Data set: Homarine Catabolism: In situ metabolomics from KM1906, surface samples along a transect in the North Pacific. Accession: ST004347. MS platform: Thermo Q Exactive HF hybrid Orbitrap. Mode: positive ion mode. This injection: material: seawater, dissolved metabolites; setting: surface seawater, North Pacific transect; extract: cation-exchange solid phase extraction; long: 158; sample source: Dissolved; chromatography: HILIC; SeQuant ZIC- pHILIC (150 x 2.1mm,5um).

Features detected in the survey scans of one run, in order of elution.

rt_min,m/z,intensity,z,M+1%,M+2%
10.58,397.916,2.4e4,-,-,-
10.58,73.085,1.6e4,-,-,-
10.60,223.038,5.3e4,-,-,-
10.60,250.129,3.2e4,-,-,-
10.60,200.968,2.4e4,-,-,-
10.60,102.055,2.2e4,-,-,-
10.60,210.076,2.2e4,-,-,-
10.60,299.943,2.1e4,-,-,-
10.60,186.944,1.8e4,-,-,-
10.60,116.082,1.7e4,-,-,-
10.60,97.065,1.6e4,-,-,-
10.60,181.122,1.6e4,-,-,-
10.60,129.957,1.5e4,-,-,-
10.61,294.877,2.0e4,-,-,-
10.61,174.087,1.9e4,-,-,-
10.61,227.274,1.6e4,-,-,-
10.61,314.886,1.6e4,-,-,-
10.61,139.050,1.5e4,-,-,-
10.61,360.852,1.5e4,-,-,-
10.61,211.072,1.5e4,-,-,-
10.63,84.045,1.6e4,-,-,-
10.66,162.984,2.7e4,-,-,-
10.66,198.185,2.1e4,-,-,-
10.66,141.983,1.6e4,-,-,-
10.67,106.972,2.2e4,-,-,-
10.67,375.887,1.9e4,-,-,-
10.67,210.930,1.6e4,-,-,-
10.67,209.154,1.5e4,-,-,-
10.67,304.900,1.5e4,-,-,-
10.69,304.248,1.7e4,-,-,-
10.69,202.964,1.6e4,-,-,-
10.69,227.201,1.5e4,-,-,-
10.71,191.103,3.2e4,-,-,-
10.71,153.091,1.7e4,-,-,-
10.71,153.077,1.4e4,-,-,-
10.72,556.843,2.4e4,-,-,-
10.72,274.910,2.2e4,-,-,-
10.72,131.082,2.1e4,-,-,-
10.72,246.099,2.0e4,-,-,-
10.72,318.896,1.7e4,-,-,-
10.72,73.065,1.5e4,-,-,-
10.74,252.144,4.9e4,-,-,-
10.74,60.058,4.6e4,-,-,-
10.74,268.893,1.9e4,-,-,-
10.74,128.082,1.5e4,-,-,-
10.75,105.034,1.8e4,-,-,-
10.75,354.940,1.7e4,-,-,-
10.75,178.059,1.7e4,-,-,-
10.75,188.128,1.5e4,-,-,-
10.77,174.113,1.5e4,-,-,-
10.78,86.097,2.1e4,-,-,-
10.78,188.948,1.8e4,-,-,-
10.78,155.043,1.5e4,-,-,-
10.78,198.149,1.5e4,-,-,-
10.80,90.092,7.3e4,-,-,-
10.80,385.099,1.9e4,-,-,-
10.80,206.103,1.7e4,-,-,-
10.80,105.070,1.7e4,-,-,-
10.82,180.077,2.4e4,-,-,-
10.82,282.995,2.3e4,-,-,-
10.82,124.041,2.2e4,-,-,-
10.82,107.061,1.9e4,-,-,-
10.82,108.081,1.9e4,-,-,-
10.82,227.272,1.8e4,-,-,-
10.82,170.045,1.7e4,-,-,-
10.82,158.097,1.5e4,-,-,-
10.83,436.343,2.0e4,-,-,-
10.83,189.985,1.9e4,-,-,-
10.85,141.114,5.6e4,-,-,-
10.85,181.122,2.2e4,-,-,-
10.85,210.930,2.1e4,-,-,-
10.86,214.003,5.8e4,-,-,-
10.86,129.041,2.4e4,-,-,-
10.86,154.025,1.9e4,-,-,-
10.86,102.034,1.5e4,-,-,-
10.86,396.395,1.5e4,-,-,-
10.88,243.002,2.3e4,-,-,-
10.88,147.074,2.2e4,-,-,-
10.88,234.070,2.0e4,-,-,-
10.88,369.958,1.8e4,-,-,-
10.88,144.081,1.7e4,-,-,-
10.88,447.347,1.7e4,-,-,-
10.88,176.007,1.6e4,-,-,-
10.89,94.042,4.4e4,-,-,-
10.89,279.975,2.6e4,-,-,-
10.89,176.139,2.0e4,-,-,-
10.91,245.113,6.8e4,-,-,-
10.91,316.188,3.3e4,-,-,-
10.91,215.038,3.2e4,-,-,-
10.91,117.055,2.1e4,-,-,-
10.91,109.076,1.9e4,-,-,-
10.91,204.123,1.8e4,-,-,-
10.91,224.113,1.7e4,-,-,-
10.91,284.295,1.6e4,-,-,-
10.91,303.051,1.5e4,-,-,-
10.92,171.074,3.6e4,-,-,-
10.92,158.071,3.0e4,-,-,-
10.92,288.060,2.7e4,-,-,-
10.92,278.012,1.9e4,-,-,-
10.92,117.066,1.7e4,-,-,-
10.92,360.852,1.5e4,-,-,-
10.94,84.058,4.2e4,-,-,-
10.94,213.074,4.1e4,-,-,-
10.94,250.047,2.7e4,-,-,-
10.94,325.033,1.9e4,-,-,-
10.94,134.019,1.7e4,-,-,-
10.94,251.086,1.6e4,-,-,-
10.94,196.062,1.5e4,-,-,-
10.94,130.134,1.5e4,-,-,-
10.94,389.977,1.5e4,-,-,-
10.95,177.030,5.1e4,-,-,-
10.95,77.039,3.1e4,-,-,-
10.95,369.135,2.5e4,-,-,-
10.95,155.043,2.0e4,-,-,-
10.95,152.092,2.0e4,-,-,-
10.95,158.081,1.8e4,-,-,-
10.95,222.113,1.8e4,-,-,-
10.95,220.925,1.7e4,-,-,-
10.95,196.976,1.7e4,-,-,-
10.95,84.045,1.5e4,-,-,-
10.97,201.038,5.1e4,-,-,-
10.97,134.100,3.9e4,-,-,-
10.97,340.268,2.1e4,-,-,-
10.97,126.066,1.8e4,-,-,-
10.97,143.011,1.5e4,-,-,-
10.99,112.072,5.2e4,-,-,-
10.99,343.054,5.0e4,-,-,-
10.99,212.040,4.1e4,-,-,-
10.99,254.101,2.1e4,-,-,-
10.99,174.113,1.5e4,-,-,-
10.99,89.035,1.5e4,-,-,-
11.00,171.051,4.1e4,-,-,-
11.00,276.978,2.2e4,-,-,-
11.00,306.156,1.7e4,-,-,-
11.00,367.995,1.4e4,-,-,-
11.02,197.096,2.1e4,-,-,-
11.02,288.290,1.8e4,-,-,-
11.02,378.905,1.6e4,-,-,-
11.02,132.066,1.4e4,-,-,-
11.03,332.985,2.9e4,-,-,-
11.03,225.087,2.5e4,-,-,-
11.03,294.877,2.1e4,-,-,-
11.03,124.041,2.0e4,-,-,-
11.03,162.076,1.9e4,-,-,-
11.03,475.894,1.8e4,-,-,-
11.03,92.071,1.7e4,-,-,-
11.03,88.022,1.7e4,-,-,-
11.03,128.144,1.5e4,-,-,-
11.03,107.086,1.5e4,-,-,-
11.05,416.374,1.8e4,-,-,-
11.05,346.013,1.5e4,-,-,-
11.05,212.165,1.4e4,-,-,-
11.06,456.883,2.2e4,-,-,-
11.06,227.269,1.9e4,-,-,-
11.06,116.127,1.5e4,-,-,-
11.09,140.037,1.4e4,-,-,-
11.11,382.877,4.5e4,-,-,-
11.11,123.117,1.6e4,-,-,-
11.12,151.062,7.1e4,-,-,-
11.14,209.048,3.8e4,-,-,-
11.14,129.066,3.1e4,-,-,-
11.14,318.896,1.7e4,-,-,-
11.14,101.060,1.6e4,-,-,-
11.14,304.175,1.6e4,-,-,-
11.16,181.011,4.6e4,-,-,-
11.16,335.978,4.5e4,-,-,-
11.17,416.847,4.0e4,-,-,-
11.17,304.900,1.6e4,-,-,-
11.17,170.154,1.5e4,-,-,-
11.19,294.972,4.5e4,-,-,-
11.19,210.998,3.6e4,-,-,-
11.19,176.139,2.7e4,-,-,-
11.19,141.955,1.8e4,-,-,-
11.19,333.056,1.6e4,-,-,-
11.19,164.981,1.6e4,-,-,-
11.19,332.186,1.5e4,-,-,-
11.20,159.077,2.2e4,-,-,-
11.20,314.886,1.9e4,-,-,-
11.20,232.980,1.7e4,-,-,-
11.20,230.175,1.6e4,-,-,-
11.22,378.862,5.0e4,-,-,-
11.22,216.096,4.4e4,-,-,-
11.22,96.056,4.3e4,-,-,-
11.22,85.051,3.8e4,-,-,-
11.22,120.056,3.5e4,-,-,-
11.22,338.870,3.4e4,-,-,-
11.22,123.056,2.9e4,-,-,-
11.22,107.061,2.6e4,-,-,-
11.22,159.022,2.0e4,-,-,-
11.22,97.051,1.8e4,-,-,-
11.22,115.087,1.7e4,-,-,-
11.23,69.045,3.2e4,-,-,-
11.23,84.081,1.7e4,-,-,-
11.23,70.041,1.7e4,-,-,-
11.23,354.939,1.7e4,-,-,-
11.23,360.324,1.6e4,-,-,-
11.23,258.916,1.4e4,-,-,-
11.25,73.040,1.8e4,-,-,-
11.25,144.081,1.8e4,-,-,-
11.25,220.933,1.6e4,-,-,-
